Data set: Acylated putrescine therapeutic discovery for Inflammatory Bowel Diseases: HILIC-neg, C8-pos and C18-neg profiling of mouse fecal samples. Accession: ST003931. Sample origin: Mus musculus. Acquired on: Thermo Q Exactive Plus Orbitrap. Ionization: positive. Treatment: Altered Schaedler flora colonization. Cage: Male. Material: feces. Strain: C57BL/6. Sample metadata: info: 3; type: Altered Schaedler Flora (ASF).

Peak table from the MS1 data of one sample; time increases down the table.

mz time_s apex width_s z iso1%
794.911 454 6.0e5 7 - -
688.180 454 5.3e5 7 - -
520.142 454 3.3e5 6 - -
589.936 455 5.1e5 7 - -
530.898 455 3.8e5 7 - -
687.177 455 1.3e6 9 - -
780.904 455 3.0e5 9 - -
659.478 455 3.1e5 6 - -
687.846 456 1.0e6 8 - -
589.685 456 7.1e5 8 2 37
600.692 456 5.9e5 9 2 46
626.536 456 2.6e5 7 1 44
631.491 456 5.1e5 5 1 35
589.435 456 5.1e5 7 1 31
600.943 456 4.2e5 8 - -
519.892 456 3.1e5 5 2 75
1021.749 456 2.7e5 9 2 117
578.930 456 5.1e5 8 - -
1000.237 456 3.7e5 8 1 36
578.679 456 7.8e5 8 - -
780.570 456 5.9e5 8 - -
670.236 456 3.2e5 6 - -
670.486 457 2.3e5 8 - -
673.170 457 1.2e6 8 - -
765.895 457 6.0e5 9 - -
779.901 457 5.7e5 8 3 131
641.353 457 4.9e5 4 2 77
579.181 457 2.4e5 7 - -
659.229 458 3.6e5 6 - -
366.139 458 3.4e5 4 - -
409.344 458 3.1e5 4 1 31
665.523 458 6.2e5 8 1 40
544.509 458 9.9e5 3 1 42
306.277 458 6.7e5 133 - -
673.506 458 5.2e5 7 - -
999.736 458 3.5e5 6 - -
673.839 458 2.3e5 6 - -
578.428 458 7.0e5 6 - -
567.923 458 5.1e5 8 - -
458.399 458 3.6e5 4 1 37
766.229 458 3.2e5 9 - -
387.362 458 3.0e5 3 - -
765.226 459 8.0e5 8 3 126
567.672 459 6.9e5 8 - -
836.544 459 5.1e5 4 1 54
977.722 459 4.8e5 8 2 94
395.367 459 3.4e5 4 - -
610.380 459 2.9e5 5 2 75
658.978 459 2.8e5 6 - -
1000.739 459 2.6e5 6 - -
858.284 459 2.5e5 6 3 96
379.289 459 2.4e5 4 - -
383.367 459 7.1e5 3 1 31
648.222 459 4.5e5 7 2 61
647.971 459 4.1e5 6 2 89
843.609 459 3.3e5 7 - -
447.276 459 2.3e5 3 - -
750.550 459 1.1e6 7 3 109
658.495 459 1.0e6 9 - -
637.216 459 5.8e5 7 2 47
636.965 460 3.9e5 7 2 112
762.504 460 2.8e5 4 1 35
337.274 460 4.6e5 8 - -
829.268 460 3.3e5 7 - -
978.726 460 2.6e5 8 - -
735.875 461 1.1e6 8 3 122
626.209 461 6.8e5 7 - -
556.415 461 4.9e5 9 2 83
568.174 461 2.9e5 6 - -
884.544 461 2.9e5 6 - -
843.943 461 2.3e5 9 3 90
401.399 461 1.2e6 3 1 27
418.425 461 1.1e6 3 1 30
572.525 461 9.3e5 5 1 35
956.211 461 8.8e5 9 - -
658.829 461 4.4e5 9 - -
788.544 461 3.7e5 10 1 48
397.368 461 2.3e5 5 - -
556.666 461 8.1e5 8 - -
828.599 461 3.7e5 6 1 55
843.275 461 2.5e5 8 1 84
369.393 462 3.0e5 3 - -
626.711 462 2.3e5 7 - -
625.958 462 5.3e5 7 1 29
556.530 462 3.9e5 5 1 44
390.370 462 3.0e5 5 - -
684.746 462 3.3e5 5 - -
957.214 462 3.0e5 9 - -
546.161 462 2.7e5 5 - -
431.352 462 6.6e5 5 1 32
614.952 462 6.3e5 7 - -
955.709 463 8.4e5 9 1 72
578.515 463 6.8e5 4 1 36
828.933 463 4.7e5 6 1 28
443.410 463 2.6e5 3 - -
600.496 463 2.6e5 4 1 51
707.193 463 1.1e6 9 - -
615.202 463 8.2e5 6 - -
604.196 463 8.0e5 7 - -
415.357 463 7.9e5 4 - -
750.712 463 6.6e5 4 1 54
545.408 463 6.2e5 6 2 74
626.459 463 6.2e5 6 - -
813.924 463 6.0e5 5 3 120
451.334 463 5.8e5 5 1 30
545.659 463 5.7e5 9 - -
438.347 463 4.2e5 4 1 43
686.476 463 4.1e5 5 - -
534.904 463 4.1e5 7 - -
1051.271 463 3.4e5 6 1 34
447.383 463 3.3e5 5 1 43
529.354 463 2.7e5 3 2 89
1072.783 463 2.4e5 7 2 102
644.489 463 2.3e5 11 - -
1040.673 463 7.7e5 3 1 44
1081.700 463 7.5e5 4 1 56
648.443 463 7.1e5 5 1 45
799.248 463 6.4e5 7 1 64
534.653 463 5.5e5 7 - -
707.528 463 4.8e5 8 - -
707.862 463 2.9e5 7 - -
615.704 463 2.8e5 6 - -
714.552 463 2.7e5 3 - -
557.167 463 2.4e5 7 - -
721.200 463 1.3e6 9 3 115
603.945 463 6.1e5 7 1 40
706.524 464 1.4e6 8 3 129
847.730 464 6.7e5 3 1 56
799.583 464 8.2e5 8 - -
615.453 464 6.1e5 7 - -
542.515 464 5.5e5 6 1 34
593.189 464 8.1e5 7 - -
662.984 464 4.0e5 5 - -
523.897 464 2.5e5 7 - -
1050.769 464 2.5e5 9 1 94
799.917 465 5.1e5 7 - -
662.733 465 4.4e5 6 - -
604.697 465 3.3e5 6 - -
427.415 465 7.3e5 4 1 30
592.939 465 5.9e5 9 2 110
812.568 465 5.7e5 3 1 44
523.646 465 4.3e5 8 - -
673.487 465 3.0e5 3 - -
784.574 465 7.1e5 7 3 135
604.447 465 6.0e5 8 - -
534.402 465 4.9e5 7 - -
785.577 465 3.9e5 7 - -
877.632 465 2.9e5 5 - -
444.441 466 1.2e6 4 1 32
716.523 466 5.0e5 4 - -
673.739 466 3.1e5 8 2 66
1007.746 466 2.8e5 10 - -
564.497 466 2.7e5 7 1 42
673.990 466 2.7e5 7 - -
692.518 466 1.2e6 8 - -
581.932 466 5.9e5 9 - -
651.977 466 3.8e5 8 - -
593.691 466 3.6e5 6 - -
769.898 467 7.7e5 10 3 152
785.242 467 6.7e5 9 - -
640.970 467 4.3e5 9 - -
627.495 467 3.1e5 7 1 42
862.622 467 2.3e5 7 - -
589.448 467 5.6e5 4 - -
770.901 467 3.8e5 6 - -
582.183 467 8.1e5 9 2 37
1006.743 467 3.9e5 7 2 96
1028.756 467 3.1e5 6 2 125
641.221 467 2.6e5 7 - -
582.434 468 6.2e5 8 - -
651.726 468 5.1e5 9 - -
523.395 468 3.0e5 7 - -
862.957 468 2.9e5 8 3 84
677.842 468 1.1e6 9 - -
755.557 468 1.2e6 8 3 85
878.620 468 4.1e5 5 1 55
848.281 468 3.4e5 9 3 89
678.510 468 2.3e5 8 - -
570.926 469 6.0e5 8 - -
770.567 469 7.8e5 8 - -
571.678 469 3.4e5 7 - -
986.235 469 2.3e5 7 - -
678.177 469 5.6e5 9 - -
629.964 469 5.1e5 8 - -
740.568 469 3.9e5 2 1 38
847.947 469 2.6e5 7 - -
640.469 470 4.4e5 6 - -
718.583 470 5.8e5 3 1 52
559.919 470 5.6e5 8 2 92
571.427 470 5.2e5 7 - -
833.271 470 3.6e5 7 1 65
560.671 470 2.7e5 6 - -
755.222 470 1.0e6 9 - -
571.176 470 7.8e5 9 - -
640.719 470 5.6e5 8 - -
425.399 470 4.5e5 5 - -
474.452 470 3.2e5 3 1 37
512.640 470 2.6e5 1 - -
629.713 470 8.2e5 7 - -
522.597 470 7.4e5 5 1 44
409.383 470 7.0e5 6 1 36
449.376 470 6.9e5 7 1 31
629.462 470 5.1e5 7 - -
833.940 470 3.9e5 6 - -
984.730 471 7.1e5 9 2 105
833.606 471 5.5e5 7 1 24
756.225 471 4.5e5 8 - -
818.930 471 6.4e5 8 1 20
630.214 471 2.7e5 7 - -
741.884 471 2.3e5 7 - -
560.170 471 8.3e5 7 - -
549.163 471 6.2e5 7 - -
549.414 471 4.5e5 8 - -
594.507 472 7.5e5 3 1 46
741.547 472 4.8e5 5 - -
818.596 472 4.8e5 8 - -
582.458 472 3.1e5 10 - -
572.525 473 1.1e6 5 1 39
740.546 473 1.0e6 10 - -
607.700 473 9.0e5 8 2 46
618.706 473 8.1e5 8 - -
803.920 473 6.4e5 8 - -
618.456 473 5.9e5 7 - -
554.515 473 5.3e5 7 1 35
538.157 473 5.2e5 9 - -
819.265 473 4.7e5 8 - -
723.503 473 3.1e5 3 1 32
650.535 473 3.1e5 5 1 47
702.524 473 3.0e5 4 - -
581.454 473 8.0e5 11 - -
738.505 473 7.2e5 4 1 41
651.478 473 4.9e5 6 1 26
423.360 473 4.8e5 3 1 40
1058.279 473 2.7e5 10 - -
549.665 473 2.5e5 5 - -
688.249 473 2.8e5 7 - -
607.950 474 7.0e5 7 - -
804.589 474 6.5e5 7 - -
712.489 474 6.1e5 4 1 44
676.992 474 3.1e5 7 - -
819.599 474 2.6e5 7 - -
650.476 474 1.1e6 4 - -
618.957 474 6.1e5 8 - -
706.598 474 6.0e5 4 1 42
548.912 474 5.3e5 9 - -
698.512 474 3.0e5 5 2 53
712.536 474 2.5e5 4 - -
882.304 474 2.3e5 4 - -
401.378 474 4.6e5 4 1 33
619.208 474 4.3e5 6 - -
538.407 474 2.9e5 11 - -
1057.778 474 2.3e5 7 1 82
711.865 474 1.4e6 7 - -
453.369 474 9.8e5 5 1 30
607.449 474 7.5e5 8 - -
597.195 474 4.3e5 7 - -
481.382 474 4.1e5 3 - -
538.520 474 3.2e5 4 1 40
1083.715 474 2.4e5 4 1 57
596.442 475 7.3e5 7 2 99
666.236 475 5.0e5 6 2 55
677.243 475 4.3e5 6 - -
452.363 475 9.0e5 7 - -
804.255 475 8.8e5 8 - -
789.245 475 7.7e5 8 3 170
712.199 475 7.5e5 7 - -
559.472 475 6.4e5 5 1 37
279.232 475 4.8e5 5 - -
437.375 475 4.5e5 6 1 47
701.607 475 3.7e5 4 - -
523.472 475 3.3e5 3 - -
804.924 475 3.2e5 9 - -
867.963 475 3.0e5 6 - -
602.512 475 1.2e6 4 1 34
655.230 475 6.9e5 6 - -
775.573 475 4.7e5 8 - -
665.985 475 3.8e5 7 1 38
541.465 475 3.0e5 5 - -
676.504 475 2.8e5 5 - -
469.344 475 2.4e5 5 - -
775.907 475 2.3e5 7 - -
447.360 475 2.3e5 6 - -
596.693 476 9.8e5 7 - -
697.524 476 7.3e5 7 - -
488.434 476 2.4e5 6 - -
536.504 476 2.3e5 4 - -
698.556 476 1.2e6 3 1 42
446.371 476 7.1e5 5 - -
425.378 476 5.8e5 4 1 40
540.463 476 7.5e5 6 - -
395.368 476 5.5e5 4 1 36
537.906 476 3.8e5 10 - -
697.858 476 2.9e5 7 - -
339.289 476 2.4e5 5 - -
644.725 477 5.0e5 5 - -
655.731 477 3.7e5 6 - -
1036.266 477 3.5e5 8 - -
527.401 477 2.8e5 7 - -
681.579 477 2.7e5 4 - -
735.633 477 2.7e5 6 - -
430.425 477 2.6e5 3 - -
585.687 477 9.9e5 8 2 43
701.494 477 7.4e5 6 1 33
760.897 477 5.6e5 8 - -
852.953 477 4.4e5 7 - -
666.487 477 4.2e5 7 - -
548.504 477 3.2e5 3 1 42
774.569 477 1.0e6 8 3 129
585.937 477 7.0e5 8 - -
734.629 477 5.0e5 6 - -
683.183 477 4.0e5 7 - -
699.592 477 3.9e5 7 - -
574.680 478 9.9e5 8 2 39
644.223 478 8.3e5 6 - -
632.966 478 6.1e5 8 2 100
643.973 478 6.0e5 6 2 106
654.979 478 4.9e5 6 2 107
526.899 478 3.0e5 9 - -
563.423 478 7.0e5 7 1 22
853.288 478 3.3e5 7 - -
867.294 478 2.5e5 6 - -
761.232 478 2.4e5 7 - -
623.500 478 2.3e5 4 - -
759.894 478 1.3e6 8 3 118
585.436 478 8.7e5 8 - -
1014.253 478 7.6e5 7 - -
1014.755 478 4.3e5 9 - -
527.150 478 3.1e5 7 - -
599.504 478 2.9e5 4 - -
692.004 478 2.5e5 8 - -
553.169 478 2.4e5 10 - -
689.559 478 1.0e6 3 1 42
633.217 478 9.1e5 8 2 39
719.570 478 8.6e5 3 1 42
746.222 478 5.4e5 10 - -
876.560 478 2.8e5 4 1 59
1035.764 478 2.7e5 9 1 82
663.492 479 1.3e6 4 1 44
658.537 479 9.2e5 4 1 37
411.362 479 8.0e5 4 1 31
636.497 479 7.4e5 4 - -
574.430 479 6.7e5 9 2 101
838.278 479 5.2e5 8 3 80
852.619 479 3.5e5 6 - -
702.760 479 2.9e5 3 2 55
516.144 479 2.4e5 9 - -
560.504 479 8.0e5 5 1 38
1013.751 479 5.2e5 10 - -
867.629 479 2.8e5 8 - -
475.379 479 2.3e5 4 - -
542.494 479 2.7e5 3 1 45
637.500 480 2.4e5 4 - -
837.943 480 4.0e5 8 - -
516.394 480 2.8e5 7 - -
745.219 480 1.3e6 10 3 120
563.674 480 8.6e5 9 - -
621.960 480 7.2e5 9 1 22
582.486 480 5.2e5 4 1 42
558.537 480 4.3e5 4 - -
731.546 481 6.4e5 9 - -
563.925 481 5.5e5 8 - -
691.503 481 2.5e5 7 - -
742.538 481 5.2e5 4 1 47
692.524 481 3.3e5 3 1 38
786.573 481 3.2e5 3 1 53
515.893 481 3.1e5 6 - -
680.497 481 2.3e5 8 - -
237.075 481 1.1e6 135 - -
780.553 481 1.1e6 4 1 51
622.461 481 7.4e5 7 - -
808.592 481 6.9e5 7 1 52
823.268 481 5.6e5 7 3 124
278.245 481 4.0e5 52 - -
1087.301 481 2.7e5 7 - -
622.210 482 9.2e5 9 - -
680.747 482 3.6e5 7 2 46
564.175 482 2.6e5 10 - -
552.918 482 5.3e5 8 - -
680.998 482 3.0e5 8 - -
552.667 482 7.3e5 8 - -
580.517 482 2.5e5 6 - -
731.212 482 1.1e6 10 - -
238.067 482 5.0e5 54 - -
691.753 482 2.4e5 6 - -
611.204 483 9.4e5 8 2 43
665.656 483 5.2e5 4 1 46
622.712 483 4.5e5 6 - -
731.881 483 3.1e5 6 - -
746.557 483 2.6e5 9 - -
808.927 483 7.8e5 9 3 81
610.953 483 6.6e5 9 2 110
600.448 483 7.0e5 9 - -
669.741 484 5.0e5 8 2 42
669.991 484 4.0e5 7 - -
793.917 484 8.3e5 9 - -
552.414 484 5.2e5 8 - -
541.410 484 4.5e5 10 - -
450.379 484 3.8e5 5 - -
600.699 484 3.8e5 6 - -
1064.786 484 2.7e5 8 - -
